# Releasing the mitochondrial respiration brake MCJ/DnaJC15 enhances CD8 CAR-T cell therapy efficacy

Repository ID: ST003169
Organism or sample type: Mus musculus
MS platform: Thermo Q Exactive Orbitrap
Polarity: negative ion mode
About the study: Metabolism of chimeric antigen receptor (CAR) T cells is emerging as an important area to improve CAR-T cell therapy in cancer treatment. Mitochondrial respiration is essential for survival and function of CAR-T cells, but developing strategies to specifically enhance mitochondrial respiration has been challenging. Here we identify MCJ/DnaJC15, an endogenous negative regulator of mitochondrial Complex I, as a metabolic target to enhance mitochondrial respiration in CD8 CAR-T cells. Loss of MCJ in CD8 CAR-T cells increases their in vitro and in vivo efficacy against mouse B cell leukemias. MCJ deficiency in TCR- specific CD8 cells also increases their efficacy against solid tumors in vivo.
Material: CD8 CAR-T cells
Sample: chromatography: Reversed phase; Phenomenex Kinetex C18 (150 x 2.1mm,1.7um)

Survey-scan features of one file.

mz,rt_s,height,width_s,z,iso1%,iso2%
250.908,46,1.2e5,2,-,-,-
179.936,46,1.1e5,2,-,-,-
174.983,46,7.0e4,1,-,-,-
303.984,47,4.5e5,1,-,-,-
149.937,47,4.3e5,6,-,-,-
193.927,47,3.1e5,6,-,-,-
342.962,47,1.5e5,3,-,-,-
278.988,47,1.4e5,1,-,-,-
299.911,47,1.1e5,3,-,-,-
314.968,47,1.1e5,2,-,-,-
204.903,47,1.0e5,1,-,-,-
221.947,47,7.0e4,1,-,-,-
130.940,47,5.5e4,2,-,-,-
197.808,47,5.5e4,1,-,-,-
204.993,47,6.0e5,1,-,-,-
275.989,47,4.3e5,1,-,-,-
260.036,47,4.0e5,1,-,-,-
242.025,47,3.5e5,1,-,-,-
188.014,47,3.0e5,1,-,-,-
191.014,47,2.1e5,2,-,-,-
332.960,47,1.7e5,1,-,-,-
648.043,47,1.5e5,1,-,-,-
666.053,47,1.5e5,1,-,-,-
178.880,47,1.2e5,1,-,-,-
283.997,47,1.2e5,1,-,-,-
254.976,47,1.1e5,2,-,-,-
268.953,47,9.1e4,2,-,-,-
131.035,47,9.0e4,2,-,-,-
104.929,47,6.6e4,2,-,-,-
226.945,47,6.6e4,1,-,-,-
307.074,47,6.0e4,1,-,-,-
234.929,47,5.3e5,1,-,-,-
244.913,47,3.0e5,1,-,-,-
147.921,47,2.3e5,5,-,-,-
234.917,47,2.3e5,1,-,-,-
267.971,47,2.3e5,1,-,-,-
173.963,47,2.0e5,1,-,-,-
196.023,47,1.9e5,1,-,-,-
157.012,47,1.9e5,3,-,-,-
296.948,47,1.9e5,1,-,-,-
